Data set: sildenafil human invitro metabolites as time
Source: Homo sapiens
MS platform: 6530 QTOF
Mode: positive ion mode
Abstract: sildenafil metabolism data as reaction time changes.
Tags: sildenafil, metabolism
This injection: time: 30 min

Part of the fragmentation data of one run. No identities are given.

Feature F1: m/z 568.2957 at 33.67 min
100.048[100]
100.108[2]
101.047[11]
107.084[2]
143.068[4]

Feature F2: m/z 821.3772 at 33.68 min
184.071[1]
343.135[2]
344.145[1]
501.227[1]
573.246[1]
591.260[4]
592.260[1]
733.324[1]
749.358[2]
750.349[1]
821.376[100]

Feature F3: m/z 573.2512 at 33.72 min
115.074[1]
253.105[2]
271.115[3]
325.124[2]
326.124[1]
343.135[30]
344.141[5]
345.136[1]
457.200[1]
485.194[1]
486.193[1]
501.230[12]
502.233[3]
503.234[1]
573.250[100]

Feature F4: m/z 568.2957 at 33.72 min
100.047[100]
101.047[11]
225.146[3]

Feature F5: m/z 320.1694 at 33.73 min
100.048[100]
105.072[10]
107.084[9]
111.038[11]
116.058[12]
125.058[18]
132.082[8]
145.098[14]
146.104[8]
159.120[16]
181.091[10]
195.100[9]
205.053[31]
211.145[20]
236.184[11]
266.079[11]
270.138[17]
274.176[15]

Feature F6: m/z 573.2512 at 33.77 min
115.074[1]
253.103[2]
271.113[3]
325.117[2]
343.135[33]
344.139[4]
345.138[1]
413.181[1]
485.194[1]
486.200[1]
501.228[13]
502.232[4]
503.232[1]
573.250[100]

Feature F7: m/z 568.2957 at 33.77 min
100.048[100]
101.051[11]
143.069[2]

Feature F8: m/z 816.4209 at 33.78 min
100.047[100]
101.050[8]
102.053[4]
113.061[4]
117.056[12]
117.088[9]
143.069[36]
184.079[7]
187.095[7]
201.129[4]
240.137[4]
241.114[4]
277.763[4]
347.167[6]
427.125[4]
591.269[4]
627.253[4]
646.329[6]

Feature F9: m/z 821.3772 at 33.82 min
184.072[2]
271.121[1]
343.136[2]
344.132[1]
501.229[1]
502.223[1]
503.236[1]
519.232[1]
591.266[3]
733.330[1]
749.353[2]
750.362[1]
821.374[100]

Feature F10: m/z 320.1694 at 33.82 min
100.049[100]
101.048[28]
102.089[7]
105.068[15]
112.989[12]
119.083[11]
123.055[9]
125.060[20]
131.086[14]
135.048[13]
136.077[6]
145.010[14]
151.043[7]
165.132[19]
203.080[6]
216.996[7]
238.050[6]
290.106[6]

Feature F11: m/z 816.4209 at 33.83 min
100.047[100]
101.052[10]
117.056[9]
121.096[4]
130.088[4]
133.083[7]
134.087[4]
143.071[11]
145.083[4]
187.092[5]
203.170[5]
218.126[4]
220.063[4]
231.121[6]
234.147[4]
281.122[4]
421.130[4]
513.240[4]

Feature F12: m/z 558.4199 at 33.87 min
101.059[9]
107.083[8]
115.078[25]
117.089[100]
123.115[9]
133.099[10]
149.125[7]
172.139[8]
173.092[12]
193.135[9]
199.128[13]
210.138[10]
227.079[8]
237.123[7]
241.113[7]
278.111[7]
305.127[9]
374.294[7]

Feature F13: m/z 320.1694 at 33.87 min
100.049[100]
101.052[26]
102.047[10]
103.072[13]
105.067[10]
106.070[17]
123.115[10]
129.052[17]
131.080[23]
132.085[9]
137.090[21]
147.106[12]
148.084[15]
149.027[11]
159.102[12]
186.102[9]
193.097[9]
285.112[22]

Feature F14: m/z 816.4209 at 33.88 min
100.047[100]
100.136[4]
101.051[10]
104.049[5]
113.056[9]
117.055[8]
127.074[3]
143.068[20]
145.087[7]
171.070[3]
184.068[4]
231.116[5]
245.112[3]
340.357[5]
384.146[3]
635.488[3]
703.225[3]
816.432[3]

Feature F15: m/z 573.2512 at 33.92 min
253.101[2]
271.113[5]
325.122[2]
343.134[28]
344.139[5]
345.138[1]
413.178[1]
485.197[1]
486.200[1]
501.228[12]
502.230[4]
503.231[1]
573.249[100]

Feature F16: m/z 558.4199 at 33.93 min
113.059[9]
115.074[43]
117.089[100]
118.095[15]
121.098[9]
133.097[13]
154.956[7]
171.069[7]
177.118[16]
181.096[7]
213.115[9]
220.098[8]
285.105[8]
302.101[10]
310.124[8]
319.108[9]
393.010[8]
503.254[8]

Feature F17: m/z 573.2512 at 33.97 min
115.073[1]
253.103[3]
271.115[5]
325.121[2]
343.133[30]
344.138[7]
345.141[1]
413.179[1]
457.201[1]
485.195[2]
501.226[14]
502.228[4]
503.225[1]
503.309[1]
573.249[100]

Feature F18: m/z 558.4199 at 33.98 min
107.084[21]
109.098[11]
111.078[12]
115.074[18]
117.089[100]
126.964[20]
127.074[10]
167.946[11]
169.125[11]
177.092[12]
185.130[11]
201.120[13]
207.111[11]
307.184[10]
325.124[18]
332.127[10]
383.179[11]
470.075[14]

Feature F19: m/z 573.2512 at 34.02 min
115.074[1]
253.105[1]
271.115[4]
289.121[1]
325.122[1]
343.134[29]
344.139[7]
345.139[1]
429.208[1]
485.195[2]
501.228[15]
502.231[4]
503.231[1]
573.249[100]

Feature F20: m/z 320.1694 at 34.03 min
100.047[100]
105.068[17]
108.058[9]
109.062[18]
119.085[7]
128.063[10]
129.068[8]
131.045[13]
135.050[9]
141.072[12]
142.073[12]
143.081[9]
150.052[7]
155.081[24]
163.105[7]
192.078[11]
230.111[9]
234.148[10]

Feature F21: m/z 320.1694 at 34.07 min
100.047[100]
105.069[33]
107.083[18]
119.083[10]
129.071[12]
135.082[13]
145.015[19]
145.103[11]
146.101[12]
151.134[12]
159.123[12]
165.013[16]
166.076[16]
172.078[13]
173.103[11]
182.107[10]
207.128[21]
309.153[10]

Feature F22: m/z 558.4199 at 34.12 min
100.047[14]
110.976[14]
115.073[15]
117.089[100]
118.093[22]
131.083[25]
133.116[12]
171.136[46]
173.129[17]
188.143[12]
222.135[11]
243.208[15]
249.131[12]
265.188[14]
271.110[12]
280.048[12]
311.110[11]
311.205[14]

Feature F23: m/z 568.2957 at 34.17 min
100.047[100]
101.055[16]
111.076[2]
113.062[4]
115.072[2]
125.059[3]
127.075[2]
143.069[2]
163.146[3]
165.089[3]
167.080[3]
174.094[2]
183.141[2]
184.068[3]
187.108[2]
301.145[2]
325.125[15]
326.134[3]

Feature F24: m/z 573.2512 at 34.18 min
100.044[2]
138.024[1]
253.104[2]
271.114[6]
272.112[1]
291.133[1]
325.123[4]
326.129[2]
343.135[36]
344.141[5]
413.175[1]
429.204[1]
486.198[1]
501.153[1]
501.227[15]
502.231[6]
503.239[2]
573.250[100]

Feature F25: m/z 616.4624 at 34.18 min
101.098[9]
111.042[4]
111.069[5]
115.037[5]
115.075[28]
116.077[6]
117.090[100]
118.096[9]
129.056[4]
136.068[4]
143.102[4]
175.138[9]
223.130[5]
227.126[7]
237.082[4]
247.109[4]
325.134[5]
372.820[5]

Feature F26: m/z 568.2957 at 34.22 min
100.047[100]
101.052[8]
107.089[2]
113.055[3]
117.063[3]
125.000[4]
167.075[3]
173.096[3]
183.136[6]
184.076[5]
241.163[2]
253.107[3]
273.129[2]
289.126[3]
325.123[13]
337.154[2]
351.123[3]
467.560[2]

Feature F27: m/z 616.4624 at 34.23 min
101.093[5]
115.074[23]
116.075[3]
117.091[100]
118.094[9]
139.073[4]
175.131[7]
185.110[4]
197.095[6]
197.126[5]
227.124[5]
242.284[4]
257.001[3]
283.170[4]
313.194[3]
325.125[6]
372.827[6]
616.457[4]

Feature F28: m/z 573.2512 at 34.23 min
115.075[2]
121.100[1]
131.074[1]
187.134[1]
253.104[2]
271.112[6]
285.090[1]
291.095[1]
317.191[1]
325.122[2]
343.133[32]
344.137[8]
345.136[1]
485.198[1]
501.228[14]
502.231[4]
503.234[1]
573.250[100]

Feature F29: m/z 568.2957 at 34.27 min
100.048[100]
101.052[12]
107.084[3]
109.103[4]
113.060[3]
117.073[3]
125.060[4]
127.071[3]
129.042[3]
131.085[3]
133.102[5]
157.104[4]
183.138[6]
184.073[3]
207.112[4]
233.128[4]
237.106[3]
325.124[7]

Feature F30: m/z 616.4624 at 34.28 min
113.092[4]
115.073[17]
117.090[100]
118.091[16]
131.085[4]
133.102[4]
135.047[3]
137.057[3]
137.089[3]
175.130[6]
239.143[4]
241.155[5]
245.153[4]
285.144[3]
325.125[7]
367.218[3]
372.821[5]
437.205[3]

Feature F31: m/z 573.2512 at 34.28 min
127.108[1]
253.101[1]
263.105[2]
271.115[7]
272.117[1]
289.127[1]
291.097[1]
325.126[2]
343.135[32]
344.135[6]
413.167[1]
429.202[1]
485.195[1]
501.228[16]
502.233[3]
503.237[2]
503.312[1]
573.248[100]

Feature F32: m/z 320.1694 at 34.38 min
100.047[100]
101.046[32]
109.100[34]
111.039[17]
111.076[16]
119.085[12]
123.097[15]
125.058[27]
125.097[15]
141.063[13]
142.077[18]
149.123[25]
170.104[13]
199.112[13]
242.113[27]
248.231[13]
249.125[21]
257.175[12]

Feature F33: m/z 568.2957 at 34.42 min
100.047[100]
101.051[10]
109.101[3]
113.058[4]
125.095[2]
133.078[3]
145.099[3]
163.112[3]
198.048[3]
207.102[5]
216.097[3]
233.129[2]
257.091[2]
263.030[3]
325.119[5]
343.186[3]
400.326[4]
568.293[3]

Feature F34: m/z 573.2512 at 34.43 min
115.073[1]
135.113[1]
143.080[1]
155.082[1]
253.102[2]
263.108[1]
271.111[4]
283.259[1]
291.093[1]
325.122[3]
343.135[32]
344.138[5]
429.214[1]
485.194[2]
501.226[11]
502.235[3]
503.314[2]
573.250[100]

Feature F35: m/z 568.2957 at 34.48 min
100.047[100]
101.051[10]
107.084[2]
113.058[2]
115.074[5]
123.119[2]
125.057[2]
125.095[2]
127.070[2]
145.103[2]
149.097[3]
181.097[2]
221.099[2]
325.127[6]

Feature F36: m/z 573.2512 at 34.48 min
145.012[2]
160.984[1]
171.065[1]
174.935[2]
179.079[1]
263.102[1]
271.114[7]
291.099[1]
325.118[3]
326.133[1]
343.134[38]
344.140[8]
345.140[1]
485.196[2]
501.231[15]
502.237[3]
503.311[1]
573.250[100]

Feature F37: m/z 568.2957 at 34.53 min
100.047[100]
101.054[14]
107.085[4]
109.100[4]
115.073[4]
135.116[4]
144.043[4]
147.115[5]
151.036[3]
159.106[3]
171.108[3]
187.146[3]
211.116[3]
215.171[3]
261.115[3]
287.143[5]
325.122[9]
513.306[3]

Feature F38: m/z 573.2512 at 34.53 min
125.093[1]
131.048[2]
143.080[2]
157.096[1]
174.913[2]
237.154[2]
239.098[2]
253.101[1]
271.114[5]
325.123[3]
343.135[31]
344.140[8]
345.142[2]
485.194[1]
501.233[14]
502.232[3]
503.319[3]
573.251[100]

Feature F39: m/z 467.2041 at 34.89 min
109.102[10]
110.103[6]
116.990[8]
119.088[6]
121.099[6]
131.083[7]
132.982[3]
135.122[8]
147.114[6]
153.043[4]
161.090[4]
171.130[5]
175.104[5]
198.962[100]
199.967[8]
213.163[4]
224.940[3]
242.956[21]

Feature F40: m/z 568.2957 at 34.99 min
100.047[100]
101.054[24]
105.068[3]
109.101[3]
117.050[5]
133.100[3]
143.072[4]
174.934[4]
176.971[4]
193.051[4]
225.131[3]
227.132[4]
237.162[4]
243.129[3]
249.137[4]
287.149[8]
312.293[4]
319.173[3]

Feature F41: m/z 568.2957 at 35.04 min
100.047[100]
101.056[20]
105.068[5]
109.100[8]
111.079[4]
143.081[8]
161.130[4]
167.105[5]
203.105[5]
222.102[4]
239.099[7]
245.147[5]
269.094[4]
277.195[5]
278.196[7]
300.170[5]
331.213[6]
343.194[4]

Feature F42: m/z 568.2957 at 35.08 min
100.047[100]
101.053[17]
109.070[5]
109.099[10]
117.086[5]
135.116[4]
137.822[6]
157.091[4]
213.124[7]
214.925[4]
215.136[4]
217.162[5]
253.142[4]
261.160[5]
279.198[8]
287.143[6]
311.287[7]
312.299[4]

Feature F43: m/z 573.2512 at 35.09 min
109.100[2]
117.088[1]
125.099[1]
176.975[1]
227.088[1]
239.142[1]
240.135[1]
253.108[2]
271.113[8]
325.125[4]
343.135[33]
344.136[5]
345.144[1]
457.201[2]
485.202[2]
501.229[15]
502.227[4]
573.249[100]

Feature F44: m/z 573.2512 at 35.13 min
121.060[1]
121.101[2]
130.151[1]
165.080[1]
216.118[1]
239.089[1]
253.103[3]
253.153[1]
271.114[6]
283.252[1]
325.122[3]
343.133[33]
344.138[6]
413.173[1]
485.193[1]
501.232[15]
502.230[3]
573.250[100]

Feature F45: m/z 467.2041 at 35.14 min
105.068[11]
109.101[33]
113.056[18]
121.101[17]
133.100[35]
135.114[16]
145.062[10]
145.096[10]
155.095[24]
171.138[16]
198.962[100]
199.966[13]
200.962[19]
201.158[10]
227.180[11]
253.188[14]
307.249[10]
308.239[13]

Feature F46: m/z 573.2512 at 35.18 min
100.047[1]
101.054[1]
105.066[1]
107.085[1]
113.058[1]
239.091[1]
257.106[1]
267.173[1]
271.114[7]
325.128[3]
343.136[27]
344.137[5]
345.136[1]
485.197[3]
501.230[14]
502.233[3]
514.326[1]
573.249[100]

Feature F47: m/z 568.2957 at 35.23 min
100.047[100]
101.053[12]
109.059[4]
109.097[3]
122.105[3]
135.115[4]
143.070[3]
201.125[3]
225.134[5]
243.162[3]
245.144[3]
249.158[3]
265.157[4]
277.153[3]
283.262[4]
299.058[4]
313.207[3]
347.180[3]

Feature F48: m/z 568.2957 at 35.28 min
100.047[100]
101.053[15]
103.072[2]
105.068[3]
113.054[5]
122.096[4]
143.078[4]
183.079[3]
187.104[2]
229.112[2]
237.165[3]
283.260[4]
289.152[3]
307.202[4]
309.184[4]
311.116[2]
325.124[2]
393.186[3]

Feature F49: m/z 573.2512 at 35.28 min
100.044[1]
109.061[1]
113.059[1]
133.095[1]
187.132[1]
193.108[1]
239.093[1]
253.101[1]
271.117[5]
325.124[3]
343.135[39]
344.138[5]
345.145[2]
485.200[1]
501.229[15]
502.232[4]
503.230[1]
573.249[100]

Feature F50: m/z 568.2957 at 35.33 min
100.048[100]
101.050[12]
121.101[4]
125.094[4]
143.073[4]
161.128[4]
165.086[4]
177.087[4]
183.115[4]
227.104[3]
243.104[3]
243.158[4]
275.133[3]
281.227[5]
283.260[6]
284.265[5]
287.147[3]
331.163[3]

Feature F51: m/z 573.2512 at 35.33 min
100.047[1]
111.046[1]
133.095[1]
199.111[1]
227.091[1]
253.101[2]
271.111[5]
272.115[1]
325.127[4]
343.137[32]
344.137[5]
345.146[1]
457.203[1]
485.193[1]
501.229[15]
502.231[4]
503.231[1]
573.251[100]

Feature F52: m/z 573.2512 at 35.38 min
109.098[1]
119.085[1]
194.106[1]
197.132[1]
253.100[2]
254.111[1]
271.116[3]
272.114[2]
274.057[1]
289.127[1]
325.125[3]
343.135[35]
344.142[7]
345.145[2]
485.198[2]
501.230[15]
502.236[7]
573.249[100]

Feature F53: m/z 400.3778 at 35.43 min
105.075[3]
107.084[5]
109.099[15]
119.084[3]
121.096[4]
143.079[9]
145.096[3]
171.079[13]
175.112[3]
181.104[4]
187.110[11]
195.115[4]
196.081[5]
199.111[5]
213.126[24]
283.262[5]
311.292[100]
312.295[37]

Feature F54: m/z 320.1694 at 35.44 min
100.046[100]
103.054[12]
109.066[41]
109.101[26]
120.077[20]
121.088[18]
127.000[22]
129.064[16]
133.095[22]
147.036[28]
147.085[18]
168.102[28]
171.054[12]
192.083[12]
194.075[23]
214.106[13]
219.106[13]
318.298[14]

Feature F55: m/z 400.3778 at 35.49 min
107.084[10]
121.100[9]
151.110[11]
157.063[12]
167.083[10]
171.082[35]
172.082[9]
173.096[10]
185.095[13]
185.128[9]
197.094[11]
199.109[11]
213.126[61]
214.129[12]
227.139[9]
283.253[10]
311.292[100]
312.296[22]

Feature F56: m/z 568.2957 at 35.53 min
100.047[100]
101.055[6]
104.103[2]
105.069[4]
111.084[3]
123.075[3]
124.999[3]
143.069[2]
171.085[3]
174.137[2]
184.073[9]
209.142[4]
213.127[4]
251.144[3]
263.125[2]
293.175[2]
312.302[4]
321.192[3]

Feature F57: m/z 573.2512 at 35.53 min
105.070[2]
107.084[1]
121.069[1]
185.079[1]
253.102[2]
271.113[4]
272.117[1]
325.128[4]
326.120[1]
343.135[26]
344.141[5]
457.209[1]
485.195[3]
486.205[1]
501.230[12]
502.235[5]
528.693[1]
573.250[100]

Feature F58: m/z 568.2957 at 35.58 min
100.047[100]
101.049[17]
105.072[3]
109.099[5]
124.081[3]
124.999[8]
133.100[6]
143.073[4]
171.061[5]
171.119[3]
184.072[44]
185.088[3]
207.112[3]
209.103[3]
215.129[4]
223.112[3]
251.143[4]
271.112[3]

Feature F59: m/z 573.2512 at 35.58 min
107.083[1]
133.096[1]
149.095[1]
223.107[1]
239.173[1]
253.102[1]
271.113[4]
289.140[1]
325.124[3]
326.125[2]
343.136[32]
344.135[7]
413.174[1]
485.197[1]
501.229[13]
502.237[3]
503.232[2]
573.250[100]

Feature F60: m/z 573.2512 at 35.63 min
111.079[1]
161.128[1]
225.129[1]
253.100[2]
271.111[4]
272.114[1]
289.127[1]
291.208[1]
325.123[2]
326.124[1]
343.134[29]
344.139[6]
345.147[1]
485.195[1]
501.230[16]
502.227[4]
503.237[1]
573.250[100]

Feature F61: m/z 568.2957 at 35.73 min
100.046[100]
101.054[7]
105.070[3]
107.088[4]
124.998[13]
125.096[2]
143.074[3]
184.074[34]
185.081[2]
215.126[27]
216.125[2]
235.110[2]
311.292[22]
312.299[4]

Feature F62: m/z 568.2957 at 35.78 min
100.047[100]
101.048[8]
104.105[9]
107.085[6]
109.098[2]
124.998[9]
133.093[3]
161.085[4]
181.024[2]
184.071[28]
215.125[11]
216.131[2]
237.127[2]
241.151[3]
311.293[18]
312.299[3]
313.209[3]
325.119[3]

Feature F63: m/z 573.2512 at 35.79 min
123.079[1]
137.091[1]
149.130[1]
161.088[1]
211.139[1]
253.097[1]
255.167[1]
271.112[5]
325.120[2]
343.134[31]
344.140[9]
345.148[1]
429.206[1]
455.333[1]
501.226[9]
502.230[3]
503.231[1]
573.251[100]

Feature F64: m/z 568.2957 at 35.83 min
100.047[100]
101.051[10]
102.063[3]
104.106[14]
107.081[2]
109.099[3]
113.059[3]
124.998[4]
129.080[3]
133.093[5]
143.069[4]
145.102[3]
166.060[4]
184.072[25]
215.126[8]
234.133[3]
311.293[11]
312.299[3]

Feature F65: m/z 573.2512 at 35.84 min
100.044[1]
107.086[1]
129.066[1]
199.143[1]
253.105[1]
253.194[1]
271.117[4]
272.119[1]
325.122[2]
343.136[33]
344.140[6]
345.134[1]
429.206[1]
485.189[2]
501.230[13]
502.231[4]
503.236[1]
573.249[100]

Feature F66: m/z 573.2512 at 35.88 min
125.060[1]
135.117[1]
152.043[1]
169.094[1]
253.097[1]
271.114[6]
272.116[1]
325.121[3]
343.135[33]
344.138[6]
345.144[1]
455.332[1]
485.197[3]
486.195[1]
501.229[15]
502.232[4]
503.230[1]
573.249[100]

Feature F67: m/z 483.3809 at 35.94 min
109.103[2]
117.071[6]
129.071[3]
131.088[3]
145.061[10]
147.080[4]
157.065[5]
171.079[13]
173.088[2]
173.133[2]
187.110[100]
188.113[20]
189.121[2]
199.110[10]
209.131[5]
213.125[11]
214.134[2]
227.144[8]

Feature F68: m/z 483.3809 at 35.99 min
107.085[3]
117.070[3]
131.084[4]
145.063[7]
147.078[4]
147.114[2]
157.063[5]
159.112[3]
171.079[16]
172.085[4]
173.095[4]
187.110[100]
188.115[13]
199.111[12]
209.132[2]
213.124[10]
214.124[2]
227.145[8]

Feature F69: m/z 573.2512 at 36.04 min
137.054[1]
173.131[1]
253.107[1]
255.162[1]
257.158[1]
271.113[4]
325.117[2]
343.134[32]
344.141[4]
485.193[2]
501.227[14]
502.234[3]
573.249[100]

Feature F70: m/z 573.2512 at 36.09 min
100.045[1]
107.085[1]
110.105[1]
187.111[1]
253.102[2]
271.113[4]
289.124[1]
291.169[1]
325.132[2]
343.135[33]
344.136[5]
345.139[2]
457.200[1]
485.194[2]
501.228[11]
502.235[3]
503.235[1]
573.250[100]

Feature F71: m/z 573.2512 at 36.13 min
100.049[1]
119.086[1]
185.082[1]
253.104[2]
271.113[5]
271.204[1]
325.117[2]
326.129[1]
343.134[38]
344.137[8]
345.143[1]
413.181[1]
429.208[1]
485.205[1]
501.230[16]
502.234[5]
503.238[1]
573.251[100]

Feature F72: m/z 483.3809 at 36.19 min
109.098[2]
117.069[4]
131.084[3]
145.064[6]
147.080[3]
157.064[4]
171.080[15]
172.084[4]
175.111[2]
185.130[3]
187.111[100]
188.113[16]
199.109[7]
209.133[4]
213.126[14]
214.129[6]
227.141[5]
269.187[2]

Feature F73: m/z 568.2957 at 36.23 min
100.047[100]
101.049[12]
107.085[3]
109.097[3]
113.058[3]
117.057[4]
118.078[3]
133.099[3]
143.073[5]
147.112[2]
173.128[2]
184.070[8]
185.119[3]
187.100[2]
225.131[2]
233.131[2]
293.187[3]
325.123[3]

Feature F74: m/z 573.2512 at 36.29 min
105.068[1]
137.125[1]
208.102[1]
213.124[2]
253.103[2]
271.114[3]
272.113[1]
325.120[4]
343.135[26]
344.138[8]
367.195[1]
457.201[1]
485.188[1]
501.231[11]
502.235[6]
503.234[2]
504.225[1]
573.250[100]
